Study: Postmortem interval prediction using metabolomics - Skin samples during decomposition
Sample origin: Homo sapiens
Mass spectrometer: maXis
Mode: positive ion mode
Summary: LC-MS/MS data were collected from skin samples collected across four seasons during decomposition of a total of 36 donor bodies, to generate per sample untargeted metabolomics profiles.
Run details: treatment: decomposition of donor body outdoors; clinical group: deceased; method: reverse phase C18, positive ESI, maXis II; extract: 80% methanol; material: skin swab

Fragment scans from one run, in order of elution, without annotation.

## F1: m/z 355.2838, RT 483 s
81.0713	10
222.0300	7
243.2173	8
265.2098	11
291.2514	12
314.3000	13
321.2447	7
331.3051	28
331.9956	10
336.3344	7
351.3205	10
353.2919	14
355.2849	100

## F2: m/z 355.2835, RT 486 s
107.0839	13
118.0820	6
230.1473	10
260.1741	9
273.2238	14
295.2949	10
308.2090	8
309.2386	17
313.2493	16
315.2693	6
319.2982	15
331.2260	8
331.2916	10
331.3098	9
332.2847	17
332.3166	15
349.2889	20
353.2213	9
355.2857	100

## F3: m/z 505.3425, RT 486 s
91.0595	9
107.0748	9
108.0783	7
119.0878	7
129.0925	7
145.1096	8
162.1361	7
195.1165	4
205.0887	5
205.1544	6
225.1110	6
229.1137	6
255.1769	10
262.1090	6
294.1907	10
299.2635	6
309.2905	4
341.2747	3
383.3390	5
409.3453	4
433.3103	6
435.2686	6
463.3530	39
464.2377	6
464.3553	11
465.3337	5
465.3642	6
467.3147	6
481.3651	26
482.3647	5
483.3814	5
485.3080	5
503.3016	6
503.3414	7
503.3779	8
505.3491	100

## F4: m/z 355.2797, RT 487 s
109.1051	12
110.8830	6
111.1148	9
157.1227	4
222.0512	13
225.0865	9
254.1498	11
313.2726	10
331.2381	8
331.2786	17
331.3130	19
332.3150	7
337.2826	10
338.3422	12
349.3069	20
353.2873	7
353.3040	9
353.3440	11
355.2796	100

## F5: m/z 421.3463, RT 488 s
95.0771	7
95.0898	8
111.1140	6
162.9812	6
173.0088	5
175.1048	7
176.1293	6
180.9722	8
189.1263	14
191.1835	5
198.9996	5
201.1666	8
203.2298	6
211.1002	9
213.1686	9
219.2084	8
226.1842	8
227.1819	7
229.1968	9
230.1653	7
231.1667	8
232.1833	7
239.1722	7
243.2025	7
257.1904	7
257.2195	16
261.1108	10
269.2395	7
281.1465	7
312.2404	8
321.1144	7
323.1606	6
404.3195	6
419.2924	6
419.3220	7
421.3475	100

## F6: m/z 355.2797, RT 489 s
99.0669	21
113.0682	14
181.0763	10
222.0324	13
230.1420	18
255.9266	5
281.2147	13
308.8838	8
310.3108	12
312.1699	13
331.3095	24
336.2944	5
351.8799	11
353.1856	12
353.2279	15
353.2713	12
353.3685	17
355.2808	100

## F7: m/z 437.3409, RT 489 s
95.0913	18
175.1497	16
196.1720	9
224.1363	13
245.2250	9
247.2192	16
249.2131	11
256.1759	11
261.1944	7
265.1515	11
269.1305	4
274.1711	11
293.1155	8
293.2617	24
321.2800	6
353.2511	13
375.3494	6
381.3315	9
391.3459	15
395.2738	9
405.2955	14
413.3156	11
419.3287	11
420.3484	11
421.2835	5
422.3775	9
433.2153	3
435.3558	9
437.3436	100

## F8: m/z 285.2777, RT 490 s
85.1078	97
95.0880	99
97.1006	28
109.0990	49
111.0454	68
139.1122	72
163.1439	100
177.1606	47
181.1627	89
195.1396	50
196.1489	51
269.1383	39
282.9216	38

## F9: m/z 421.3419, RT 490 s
81.0764	9
94.8691	11
97.0592	11
122.1056	13
123.1060	18
152.9958	17
162.9887	10
163.1526	22
163.9851	13
169.0982	15
173.1284	12
180.9922	24
185.1202	11
189.1688	9
199.0029	14
215.1409	12
215.1816	22
223.1511	11
231.2039	12
233.2308	11
239.1459	13
257.1970	16
269.2095	12
296.2173	19
325.2501	10
352.2634	13
359.2162	13
363.2452	13
365.1428	11
367.1649	13
403.2985	13
404.3587	15
405.3102	12
419.3111	19
419.3477	16
421.3430	100

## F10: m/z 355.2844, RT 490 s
97.0918	13
123.1212	12
141.1094	7
233.0738	7
234.0119	11
261.2447	14
280.2620	11
295.3114	16
319.3053	8
331.2705	17
331.2999	21
332.2997	6
352.7787	6
353.3211	7
355.2799	100

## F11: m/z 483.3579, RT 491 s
125.0540	70
135.1188	100
141.1247	61
149.1319	72
225.1476	52
226.1233	57
228.1461	67
297.2202	64
299.2485	68
306.1333	46
313.3044	61
320.1915	55
368.2629	64
374.9824	36
384.3235	80
439.3103	38
443.3145	25
444.1023	49
446.4145	39
447.3986	61
463.3323	84
465.3549	39
481.3206	65
481.3706	99

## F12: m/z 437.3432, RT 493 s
121.1017	7
159.0946	8
159.1164	9
162.1310	14
163.0798	8
164.1139	10
165.0604	7
171.1197	11
191.1960	9
204.1442	9
206.2028	17
215.1447	6
219.1770	12
221.0936	10
221.1579	8
265.2035	9
271.2149	9
287.1655	10
343.2575	9
346.2680	7
347.0910	7
355.2481	8
358.3222	7
363.2369	10
383.2915	10
389.3545	10
395.3309	8
410.2515	8
417.3831	8
419.2449	10
419.3365	10
419.3840	12
421.3237	8
435.3198	14
435.3468	11
437.3374	100

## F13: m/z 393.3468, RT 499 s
81.0738	17
83.0820	16
107.0850	14
135.0957	18
135.1166	23
139.1496	18
145.0943	19
159.1188	53
171.1145	11
185.1281	13
187.1379	18
191.1086	21
191.1703	12
193.1928	15
197.1224	16
212.1518	14
226.0744	13
227.1774	9
229.0883	18
239.1564	7
253.1928	13
255.2061	12
256.2160	9
267.1913	14
281.2062	18
301.3026	14
337.0812	11
337.1128	20
373.3493	12
378.3169	21
391.3446	23
393.3441	100

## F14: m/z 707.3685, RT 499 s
101.0970	32
115.0783	73
117.0892	43
118.0981	19
157.1205	14
173.1285	14
175.1355	100
176.1387	38
191.1057	18
204.1498	66
233.1756	95
251.1809	21
265.0789	23
297.0148	15
320.1701	14
343.1832	18
349.2436	24
365.1225	56
366.1382	21
367.1407	17
463.3401	15
493.1765	20
505.2287	20
505.2683	15
539.3740	17
549.2681	20
577.2529	17
577.2802	17
599.3817	21
627.0961	15
651.2922	15
651.3406	29
652.3456	15
653.3496	19
705.3500	22
705.4753	15

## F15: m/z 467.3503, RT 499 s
145.1071	36
149.0896	73
184.2087	33
195.0942	54
213.1123	26
218.1844	40
219.1351	33
225.1697	41
239.2316	57
269.1499	43
279.2313	46
291.2677	11
301.2874	58
305.2250	31
341.1993	32
398.3673	49
409.2960	53
447.3155	74
449.2462	49
461.2884	18
465.3225	27
465.3578	100

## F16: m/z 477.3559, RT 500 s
123.1219	13
129.0420	8
143.1045	6
190.1245	6
195.1289	5
272.0944	3
273.2144	4
274.9728	3
280.2420	5
327.2104	4
349.3399	5
355.1940	4
365.1280	5
392.9592	4
397.3658	3
425.3817	4
428.7372	2
430.9251	3
437.2971	5
437.3383	7
438.3494	3
439.3329	6
439.7213	2
443.2186	4
455.1997	6
455.3517	7
459.7916	2
462.3320	4
475.0075	3
475.3890	8
475.5786	6
477.3515	100

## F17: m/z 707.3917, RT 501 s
99.0824	10
115.0747	13
117.0910	39
123.1016	8
142.9610	8
175.1229	22
176.0754	9
176.1398	9
191.9518	11
193.1161	8
209.0716	12
215.1759	7
222.9573	10
233.1668	24
242.0168	8
269.1827	8
291.2133	9
292.2057	10
337.1060	19
338.0920	8
365.1382	43
366.1222	12
368.2237	9
391.2336	10
408.2402	9
425.3062	9
551.3444	9
595.2053	7
617.3478	8
646.4545	9
651.3518	10
687.5765	8
705.3712	23
705.4432	17
705.4830	9
707.3937	100

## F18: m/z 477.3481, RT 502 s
110.0582	23
143.1071	36
173.1395	37
177.0862	30
183.1040	23
197.1532	48
197.1727	29
207.1587	35
211.1776	52
213.1338	11
223.1413	53
227.1305	50
230.1743	24
261.2526	29
264.2128	28
279.2136	89
283.2179	37
291.1675	40
309.2206	28
325.1748	41
377.3261	27
388.3136	29
389.3355	31
392.2833	46
424.2081	11
433.3062	25
437.3254	100
439.2635	45
440.3727	30
443.3918	29
455.2107	25
475.3317	24
475.3824	45

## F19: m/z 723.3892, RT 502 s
83.0428	9
117.0881	14
133.0872	6
139.1103	8
171.1197	6
209.7648	5
226.7857	6
227.1029	8
231.1593	5
233.1038	5
244.1601	6
251.0867	5
262.7840	6
282.1392	6
337.1018	52
355.1176	5
371.1645	6
391.0082	7
393.2874	6
413.2559	10
421.2079	5
463.2377	6
492.1995	5
505.3366	6
519.3714	6
538.1794	7
591.2781	6
611.2338	6
664.3456	5
667.3166	5
703.6186	5
716.4401	6
721.4072	12
721.4659	12
721.5416	9
723.3884	100

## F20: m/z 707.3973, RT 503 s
117.0900	3
123.0723	2
177.1068	2
179.1742	2
215.1417	2
242.1681	2
291.2139	2
297.0094	5
337.0365	3
337.1071	17
338.1076	2
365.1275	7
377.1817	3
393.2941	2
413.2791	2
431.2050	2
447.1166	2
477.1642	4
505.2098	3
505.2794	3
521.2138	2
533.3732	2
577.2523	4
577.2902	4
578.2747	2
595.2584	2
596.2485	2
633.2997	2
633.3359	2
651.2572	4
651.3436	8
653.3345	2
669.9470	2
696.4558	2
705.5094	2
707.3897	100

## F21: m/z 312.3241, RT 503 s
149.0607	14
155.0724	6
181.1208	8
196.1095	10
202.1245	7
312.3260	100

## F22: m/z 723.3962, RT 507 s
163.1468	3
195.1208	4
221.1463	3
251.1543	3
293.1657	4
329.1887	3
335.0738	4
337.1030	4
341.1895	3
377.2911	3
387.2271	3
405.1405	4
409.1518	3
411.3260	3
453.1095	3
465.1969	3
484.0116	3
521.2688	4
521.2896	4
555.1440	3
555.1995	6
556.2117	3
578.2546	4
611.1848	3
611.2517	7
611.2887	4
667.2670	6
667.3256	9
668.3088	5
720.4252	3
720.5154	3
720.5893	3
721.3093	3
721.3990	15
721.5316	7
723.3934	100

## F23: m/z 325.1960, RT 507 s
173.0882	10
185.1229	26
199.1662	16
323.1419	13
323.3297	20
325.1971	100

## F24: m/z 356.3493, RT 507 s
95.0871	28
102.0573	40
118.0885	26
185.1270	18
196.0719	32
197.1823	17
239.2261	23
296.0539	8
310.2881	17
356.3455	100

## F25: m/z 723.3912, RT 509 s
176.1219	2
219.1059	2
221.1200	3
233.0789	2
253.0728	2
265.0795	2
282.2707	2
337.1015	6
377.1830	2
409.3470	2
421.2226	5
425.0157	3
425.0823	2
437.1931	2
465.1786	3
465.2054	6
467.3704	2
481.1501	3
499.1061	4
499.1460	4
521.2690	6
522.3068	2
537.1932	5
538.1993	4
555.1890	4
555.2149	6
556.2039	2
593.2657	2
611.2612	8
667.3206	8
668.2926	2
669.3536	2
720.4620	3
721.3948	5
721.5146	5
723.3902	100

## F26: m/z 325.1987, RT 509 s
133.0654	18
229.1286	8
245.1582	12
246.0887	8
255.1992	11
256.2639	13
267.1302	17
295.2568	9
306.3265	13
323.1441	9
325.2008	100

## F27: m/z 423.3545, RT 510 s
89.0469	35
109.1067	59
125.1207	31
137.0494	34
149.1346	40
161.1331	84
163.1140	70
163.1422	40
169.1105	32
175.1151	37
175.1450	35
180.9654	35
180.9899	79
181.9789	33
187.1235	37
191.1812	32
205.1634	36
207.1366	47
217.2047	59
219.1628	45
225.1020	30
239.1379	37
242.2226	43
245.2230	37
284.1981	36
285.2030	50
313.1060	41
316.2601	31
327.2347	80
327.2744	59
328.2677	55
337.2807	33
341.2621	43
366.9754	38
367.1623	40
421.3538	100

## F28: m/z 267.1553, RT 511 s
81.0724	22
267.1538	100

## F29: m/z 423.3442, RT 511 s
99.0720	24
107.0869	37
135.1101	34
177.1617	78
179.1465	27
180.9739	30
180.9931	100
189.1608	29
192.1428	40
195.1452	46
198.9866	24
203.1796	82
205.2021	30
215.1794	33
217.1931	68
219.2110	39
231.2181	25
236.9794	36
238.0567	28
241.1785	29
243.1228	35
257.2263	27
259.2057	30
297.1915	30
299.2487	25
311.1275	24
317.2814	46
327.2654	39
329.2992	44
349.1519	23
379.3057	28
380.3085	24
405.3221	25
406.3443	24
421.3282	23
421.3828	56

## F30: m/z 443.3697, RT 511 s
97.1011	74
119.0916	36
137.1324	59
153.1589	36
161.1324	43
173.1204	47
185.1335	30
196.1716	38
203.1262	30
207.1557	32
213.1368	44
231.1318	36
255.2055	36
272.1644	36
273.2297	31
274.2369	31
280.2321	33
283.2520	31
285.1708	36
305.2088	32
315.0876	35
325.2830	32
334.2785	44
345.1561	30
389.1422	40
389.1797	40
402.3242	39
407.3892	36
409.3213	30
423.3468	38
425.3626	46
425.3894	53
427.3591	53
441.2984	59
441.3278	41
441.3738	100

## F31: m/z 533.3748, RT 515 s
123.1121	28
136.1213	25
149.0134	22
171.1442	22
179.0993	20
193.1274	21
211.1785	34
231.1590	21
233.1280	24
245.1530	23
255.1898	15
261.2357	19
264.0854	18
275.1588	17
280.1408	18
305.1926	13
333.2166	13
336.0310	18
393.2746	17
474.3277	20
496.3416	26
499.3775	25
517.3114	15
531.3047	18
531.3694	100
531.4866	16

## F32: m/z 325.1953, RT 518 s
213.0030	11
265.2527	9
305.2534	14
323.1914	12
325.1979	100

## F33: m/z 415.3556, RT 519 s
93.0433	8
95.0767	11
97.1034	9
107.0845	7
147.0935	12
157.1047	9
159.1120	9
163.1483	14
171.1335	8
175.1423	11
187.1544	14
188.1185	7
188.1476	7
189.0148	8
199.1533	10
215.1878	9
217.1791	7
246.2036	9
247.2411	10
253.2562	7
255.2182	15
261.2483	8
288.2679	8
289.2042	8
323.2721	7
361.3639	8
369.3325	7
395.3741	16
396.3820	7
397.3434	16
397.3802	8
398.3149	7
413.1344	7
413.3201	12
413.3784	7
415.3505	100

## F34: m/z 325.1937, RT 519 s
151.1322	3
157.1032	11
269.1319	6
298.3155	7
325.1982	100

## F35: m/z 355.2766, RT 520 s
171.1057	7
223.0561	6
229.1493	6
239.1680	3
295.2914	7
353.2683	4
353.2962	4
355.2806	100

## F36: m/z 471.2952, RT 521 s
97.0965	8
97.1067	12
109.0999	8
111.1229	17
123.1153	4
125.0974	5
125.1199	7
137.1278	7
159.1027	7
165.1614	8
175.0207	6
175.1392	7
196.1551	8
233.0762	5
259.1645	6
314.2368	6
333.3544	4
341.2958	7
341.3250	4
374.6538	4
412.3147	4
430.2987	4
431.3934	9
433.2690	2
433.4376	5
435.4464	9
450.4912	4
451.1548	4
453.3521	6
454.4551	6
467.8692	2
469.1875	4
469.2717	6
469.3103	6
469.3631	13
471.3015	100

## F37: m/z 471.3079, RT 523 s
111.1048	12
113.0658	12
123.0799	4
165.0284	12
165.0799	11
211.1588	15
212.1401	12
215.0858	11
241.1357	14
265.1822	10
282.1476	5
291.2966	10
303.1937	14
303.2271	10
308.3355	5
311.2877	6
395.3458	15
427.3450	7
427.3876	5
429.3669	3
431.3949	8
433.4197	9
435.4218	9
453.4635	12
454.4581	4
455.3769	11
468.3678	7
469.1370	10
469.3271	20
471.3142	100

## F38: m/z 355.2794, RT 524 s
95.0826	8
121.0951	12
157.0403	8
159.1156	12
160.1245	9
181.1272	8
222.0414	6
257.1915	4
285.3032	9
297.2531	5
313.2841	6
353.3100	5
355.2781	100

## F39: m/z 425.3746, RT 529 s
97.1051	25
105.0687	24
109.0926	24
111.1158	24
121.0889	28
125.0928	22
125.1139	31
137.1296	25
143.0702	24
165.1271	27
167.1369	29
175.1545	28
180.9890	64
187.1355	28
191.1875	27
203.1760	23
204.7819	24
205.1817	43
217.1947	40
231.2183	28
235.1986	23
237.0483	48
239.1831	39
245.1780	23
251.1799	23
255.1075	24
293.0873	33
329.2763	36
351.3222	27
367.1877	54
405.3489	28
405.3830	23
407.3657	33
408.3235	24
423.3696	51
425.3725	100

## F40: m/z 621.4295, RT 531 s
88.0661	27
124.0911	19
174.1440	23
177.1063	31
185.1273	40
185.1577	22
195.0859	51
228.9068	22
247.9308	22
249.1035	19
279.1904	49
292.1189	19
293.1580	26
295.1340	20
305.1347	20
305.1581	25
317.2966	23
351.9567	21
363.3115	20
365.1446	27
378.2901	21
381.3127	32
388.2970	25
393.9494	19
411.3317	19
425.3207	21
439.2789	20
441.2328	34
473.1686	20
485.3589	24
577.4222	23
618.3628	24
618.4478	68
619.3339	40
619.3804	22
619.4525	100
